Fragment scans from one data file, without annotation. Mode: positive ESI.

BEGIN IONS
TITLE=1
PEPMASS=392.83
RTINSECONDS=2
161.004 11
175.052 29
230.189 18
238.103 22
239.110 18
245.897 13
252.097 41
253.081 21
281.158 10
295.136 40
360.213 17
375.219 15
377.255 100
378.220 27
END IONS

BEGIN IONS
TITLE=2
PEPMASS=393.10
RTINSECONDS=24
160.945 16
175.025 27
230.160 16
238.115 42
239.103 26
252.014 51
253.068 26
295.121 33
360.219 16
362.318 10
375.253 12
377.211 88
378.253 25
379.202 100
END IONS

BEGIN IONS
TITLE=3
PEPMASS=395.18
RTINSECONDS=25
120.028 4
161.056 7
175.063 5
232.188 5
238.142 29
239.123 20
240.121 4
252.100 19
253.149 12
362.300 9
377.299 9
378.263 4
379.211 100
380.244 24
END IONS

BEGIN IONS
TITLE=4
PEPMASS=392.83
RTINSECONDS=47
238.289 18
239.288 14
252.224 32
253.252 17
281.268 8
292.251 8
295.230 33
306.228 8
320.223 8
334.253 7
360.272 14
375.317 11
377.296 100
378.207 19
END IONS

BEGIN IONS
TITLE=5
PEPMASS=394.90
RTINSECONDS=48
222.254 4
238.242 32
239.213 25
240.190 6
252.263 23
253.240 17
254.235 5
295.290 4
296.258 6
362.366 10
377.414 9
378.374 24
379.402 100
380.276 17
END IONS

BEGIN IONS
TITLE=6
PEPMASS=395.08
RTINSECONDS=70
238.218 40
239.225 25
240.227 6
252.211 23
253.198 17
254.185 4
296.268 5
336.284 4
362.355 10
363.321 3
377.431 9
378.435 20
379.356 100
380.249 23
END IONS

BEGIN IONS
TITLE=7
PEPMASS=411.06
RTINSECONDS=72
238.184 3
240.100 12
255.056 8
268.210 3
350.398 3
378.263 69
379.298 24
380.389 4
382.258 6
392.279 30
393.286 14
395.245 100
396.251 25
397.358 3
END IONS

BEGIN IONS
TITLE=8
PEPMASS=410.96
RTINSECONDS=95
224.133 2
238.163 3
240.088 11
255.123 7
268.074 3
378.290 76
379.303 26
380.282 3
382.326 7
392.315 28
393.274 14
394.276 3
395.211 100
396.202 28
END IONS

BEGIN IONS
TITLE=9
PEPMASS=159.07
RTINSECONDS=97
73.886 9
111.894 13
112.893 17
113.877 100
114.921 9
116.952 2
131.982 4
END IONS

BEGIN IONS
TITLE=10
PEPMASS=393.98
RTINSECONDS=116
160.980 9
175.018 10
238.059 33
239.042 23
240.038 5
252.046 24
253.058 18
254.138 5
296.149 8
362.258 10
377.256 11
378.223 28
379.213 100
380.233 27
END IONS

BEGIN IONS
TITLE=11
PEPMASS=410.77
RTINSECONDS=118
238.078 3
240.194 12
255.139 8
269.109 3
350.395 3
377.343 5
378.291 67
379.309 25
382.269 6
392.280 27
393.315 11
394.321 3
395.234 100
396.254 25
END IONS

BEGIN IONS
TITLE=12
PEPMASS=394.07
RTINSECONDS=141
160.988 9
174.994 8
232.164 5
238.001 30
239.036 20
240.033 6
252.110 22
253.103 19
296.150 7
362.264 9
377.276 9
378.251 27
379.261 100
380.228 24
END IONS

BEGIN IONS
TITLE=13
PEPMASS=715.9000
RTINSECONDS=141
319.216 100
320.289 15
397.198 97
398.279 17
401.235 70
402.335 13
515.327 63
516.388 15
519.418 13
596.335 6
597.294 79
598.285 18
671.396 7
697.360 7
END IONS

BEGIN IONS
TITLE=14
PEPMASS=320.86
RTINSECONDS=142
139.922 100
158.875 6
172.079 4
192.024 8
201.096 10
202.028 7
219.152 6
229.108 9
261.065 8
277.104 4
292.170 5
302.069 10
303.004 50
304.168 10
END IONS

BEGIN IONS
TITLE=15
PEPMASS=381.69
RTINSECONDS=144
226.177 46
238.109 28
239.073 36
252.059 27
253.181 21
348.249 20
352.366 75
353.322 36
362.228 27
363.187 88
364.243 33
365.327 100
366.145 17
367.217 23
END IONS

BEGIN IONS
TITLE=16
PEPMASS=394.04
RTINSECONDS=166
161.000 9
175.005 8
232.144 5
238.025 33
239.056 25
240.122 7
252.093 25
253.137 22
296.119 9
362.265 10
377.238 11
378.263 30
379.264 100
380.250 26
END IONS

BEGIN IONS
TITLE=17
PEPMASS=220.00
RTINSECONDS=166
116.936 43
132.901 29
158.996 27
160.951 5
176.005 100
177.017 34
201.062 11
202.037 6
203.065 26
END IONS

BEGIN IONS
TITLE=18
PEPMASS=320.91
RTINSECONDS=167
139.937 100
158.853 8
201.095 17
202.213 10
219.198 8
229.277 5
245.950 4
247.101 6
261.020 7
292.176 5
302.156 22
303.041 58
304.064 18
305.303 5
END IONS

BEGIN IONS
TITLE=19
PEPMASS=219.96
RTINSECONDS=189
116.880 32
119.061 6
132.937 22
158.959 18
160.909 6
176.074 100
177.040 38
188.092 3
191.145 5
201.095 17
202.162 10
203.030 28
204.101 4
END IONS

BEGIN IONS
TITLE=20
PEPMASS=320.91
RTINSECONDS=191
139.911 100
158.879 10
201.065 18
202.076 8
219.181 10
229.128 14
247.129 9
261.066 12
264.150 8
292.245 9
302.201 13
303.068 76
304.183 18
305.144 10
END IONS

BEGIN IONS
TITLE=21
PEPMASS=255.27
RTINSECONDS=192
123.024 2
194.025 88
194.991 100
195.991 14
212.059 8
220.120 6
236.158 2
237.056 83
238.072 16
239.146 6
END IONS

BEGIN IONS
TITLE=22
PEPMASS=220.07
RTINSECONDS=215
116.866 56
119.040 9
132.970 39
158.976 41
160.976 11
162.994 4
173.042 2
176.049 100
177.017 57
192.183 3
201.074 17
202.052 15
203.054 36
204.184 4
END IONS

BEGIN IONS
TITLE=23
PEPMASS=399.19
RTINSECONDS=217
163.102 32
207.004 17
219.118 15
250.068 100
283.144 9
298.087 65
301.093 7
316.035 12
354.225 8
370.313 9
380.126 77
381.160 64
382.206 69
383.304 16
END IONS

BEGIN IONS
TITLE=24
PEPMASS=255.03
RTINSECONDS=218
122.922 2
194.013 80
195.047 100
196.022 11
197.202 2
212.079 6
220.071 6
236.027 3
237.037 85
238.040 12
239.106 5
END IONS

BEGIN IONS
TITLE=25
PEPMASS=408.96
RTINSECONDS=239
161.025 10
238.043 4
240.114 12
252.113 3
268.085 4
376.258 100
377.226 29
378.228 20
390.226 7
391.225 12
392.255 5
393.270 22
394.304 7
395.234 27
END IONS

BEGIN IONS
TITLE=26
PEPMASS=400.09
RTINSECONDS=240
220.182 3
245.994 15
250.124 60
259.273 3
264.091 3
272.091 3
284.182 3
298.090 32
318.727 3
381.226 36
382.136 100
383.172 12
384.273 3
END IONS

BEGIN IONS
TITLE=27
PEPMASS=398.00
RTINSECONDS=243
161.009 8
207.003 10
240.129 28
241.211 15
251.227 6
254.223 5
282.223 5
365.319 24
369.286 31
379.275 56
380.248 77
381.329 26
382.314 100
383.314 5
END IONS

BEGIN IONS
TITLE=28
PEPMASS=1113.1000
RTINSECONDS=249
392.365 56
393.452 7
394.361 26
889.549 8
897.674 6
927.269 7
997.778 5
998.682 5
1054.816 14
1055.505 4
1068.774 9
1080.942 44
1081.696 100
1095.219 7
END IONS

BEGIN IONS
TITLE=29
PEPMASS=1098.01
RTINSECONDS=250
958.545 4
960.960 7
982.051 7
982.596 21
1010.500 7
1030.455 4
1039.175 57
1056.453 17
1064.992 25
1065.571 100
1066.173 31
1067.546 3
1080.226 9
1080.773 8
END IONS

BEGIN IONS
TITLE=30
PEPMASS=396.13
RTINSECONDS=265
161.056 6
162.012 3
233.157 4
238.121 13
239.036 25
240.030 11
252.052 7
253.100 17
254.116 8
363.292 10
378.214 10
379.303 9
380.247 100
381.252 15
END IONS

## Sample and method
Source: Streptomyces coelicolor
Acquired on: LTQ FT
Preparation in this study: nanoDESI-MS directly from colonies on agar; polar and non-polar extraction solvents; LTQ FT instrument.
Treatment: HYM signaling metabolite
Method: nanoDESI-MS polar
Time: day 5
Material: colony on agar
Study: Streptomyces coelicolor vs. bacterial signaling molecules
